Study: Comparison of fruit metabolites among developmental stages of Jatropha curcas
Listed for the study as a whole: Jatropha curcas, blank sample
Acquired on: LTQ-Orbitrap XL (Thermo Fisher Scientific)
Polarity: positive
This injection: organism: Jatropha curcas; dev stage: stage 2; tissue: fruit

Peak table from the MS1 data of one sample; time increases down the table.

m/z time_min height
836.115 15.42 4.7e5
394.098 15.42 1.5e5
420.115 15.42 1.2e5
1119.726 15.42 9.5e4
350.144 15.45 1.9e5
171.065 15.45 1.3e5
132.102 15.45 9.1e4
359.229 15.45 8.3e4
144.065 15.45 8.1e4
328.321 15.45 7.1e4
761.213 15.49 2.6e5
778.240 15.49 7.7e4
743.202 15.49 6.8e4
244.039 15.52 4.7e5
307.060 15.52 2.5e5
263.070 15.52 2.3e5
115.039 15.52 1.9e5
349.107 15.52 1.7e5
360.213 15.52 1.7e5
221.024 15.52 1.5e5
262.050 15.52 1.2e5
203.013 15.52 1.0e5
133.049 15.52 9.2e4
388.219 15.52 8.6e4
304.150 15.52 8.3e4
334.161 15.52 7.9e4
127.028 15.52 6.5e4
837.118 15.55 1.6e5
146.118 15.55 1.4e5
333.647 15.55 1.2e5
289.050 15.55 7.7e4
327.071 15.58 6.7e4
801.078 15.61 4.9e5
302.207 15.61 1.9e5
499.071 15.61 1.8e5
242.024 15.61 1.6e5
332.218 15.61 8.5e4
508.772 15.61 7.8e4
850.131 15.64 6.8e5
297.060 15.64 3.0e5
324.534 15.64 2.7e5
158.081 15.64 2.1e5
333.177 15.64 1.2e5
481.204 15.64 9.6e4
478.239 15.64 8.6e4
317.182 15.64 8.4e4
279.050 15.64 7.9e4
335.123 15.64 7.7e4
456.542 15.64 6.3e4
486.297 15.64 6.3e4
254.087 15.67 1.2e5
315.071 15.71 5.6e5
231.170 15.71 3.5e5
290.171 15.71 1.5e5
502.119 15.71 1.4e5
334.161 15.71 1.2e5
481.061 15.71 1.2e5
184.618 15.71 1.1e5
304.186 15.71 9.4e4
359.144 15.71 7.2e4
765.056 15.71 6.4e4
536.204 15.74 2.0e5
320.181 15.74 1.2e5
179.013 15.74 9.4e4
229.155 15.77 6.3e5
274.176 15.77 7.9e4
243.134 15.80 3.1e5
375.187 15.80 2.7e5
318.202 15.80 1.1e5
704.185 15.80 6.4e4
294.637 15.83 1.5e5
246.145 15.83 1.4e5
298.055 15.83 8.0e4
173.081 15.83 7.5e4
708.342 15.83 6.9e4
708.141 15.83 6.9e4
191.091 15.83 6.3e4
307.081 15.87 2.9e5
276.155 15.87 1.9e5
271.060 15.87 1.7e5
496.203 15.87 1.2e5
741.202 15.87 1.0e5
151.039 15.87 8.1e4
201.993 15.87 7.5e4
160.133 15.90 1.7e5
180.136 15.90 1.1e5
346.197 15.93 5.0e5
130.008 15.93 2.7e5
342.213 15.93 2.3e5
761.213 15.93 1.9e5
376.171 15.93 9.3e4
310.139 15.93 7.7e4
1029.266 15.93 7.5e4
235.144 15.96 1.9e5
254.087 15.96 1.1e5
743.202 15.96 8.6e4
260.160 15.99 1.3e5
812.419 15.99 9.9e4
361.208 15.99 7.3e4
290.171 16.03 1.7e5
331.197 16.03 1.3e5
251.034 16.03 1.0e5
177.034 16.06 5.1e5
332.218 16.06 1.1e5
360.213 16.06 7.7e4
448.181 16.06 6.8e4
113.060 16.09 1.1e5
389.203 16.09 9.8e4
162.070 16.09 7.4e4
510.194 16.12 1.9e5
314.207 16.12 9.7e4
274.176 16.12 7.3e4
288.191 16.12 6.6e4
348.176 16.15 3.2e5
318.166 16.15 2.3e5
467.082 16.15 2.0e5
664.172 16.15 7.9e4
292.176 16.15 6.8e4
315.071 16.18 1.5e5
280.129 16.18 8.8e4
239.149 16.21 3.9e5
256.175 16.21 3.2e5
284.207 16.21 3.0e5
445.265 16.21 2.9e5
281.099 16.21 1.4e5
306.695 16.21 1.4e5
302.207 16.21 1.3e5
370.171 16.21 1.2e5
261.131 16.21 9.3e4
335.134 16.21 7.7e4
306.148 16.24 1.1e5
307.081 16.27 3.6e5
741.879 16.27 6.7e4
231.170 16.30 6.9e5
741.202 16.37 3.5e5
122.096 16.40 3.8e5
629.171 16.40 3.1e5
105.070 16.40 1.6e5
253.118 16.43 5.8e5
323.040 16.43 4.2e5
507.074 16.43 2.0e5
611.160 16.43 2.0e5
485.092 16.43 1.5e5
509.050 16.43 1.4e5
523.048 16.43 1.0e5
474.173 16.43 1.0e5
449.107 16.43 7.2e4
986.205 16.46 3.5e5
555.056 16.46 3.0e5
282.536 16.46 2.1e5
1052.457 16.46 1.2e5
260.160 16.46 8.7e4
290.523 16.46 8.2e4
274.176 16.50 2.6e5
572.292 16.50 1.7e5
318.166 16.50 9.7e4
318.202 16.50 7.6e4
231.170 16.53 3.6e5
546.313 16.53 2.3e5
332.181 16.53 1.8e5
146.117 16.53 1.3e5
362.192 16.53 9.6e4
334.197 16.53 8.1e4
346.132 16.53 7.8e4
280.129 16.56 2.9e5
256.039 16.56 1.5e5
290.171 16.56 1.2e5
286.128 16.56 1.0e5
298.097 16.59 3.7e5
376.171 16.59 1.9e5
403.255 16.59 1.0e5
158.081 16.59 6.3e4
294.145 16.65 2.2e5
793.383 16.65 1.3e5
413.141 16.69 2.0e5
218.060 16.69 1.8e5
822.136 16.69 1.5e5
334.139 16.69 1.4e5
386.202 16.69 1.2e5
338.171 16.69 1.0e5
787.098 16.69 9.3e4
819.415 16.69 8.8e4
411.700 16.69 8.8e4
278.024 16.69 6.5e4
390.187 16.72 1.3e5
360.213 16.72 8.0e4
318.166 16.72 7.3e4
742.859 16.75 3.0e5
163.039 16.75 2.7e5
192.581 16.75 1.7e5
425.065 16.75 1.2e5
150.055 16.75 8.3e4
714.348 16.75 7.5e4
312.107 16.75 6.9e4
447.245 16.78 3.5e5
191.091 16.78 2.8e5
173.081 16.78 2.2e5
243.095 16.78 7.6e4
223.108 16.82 5.0e5
143.040 16.82 1.4e5
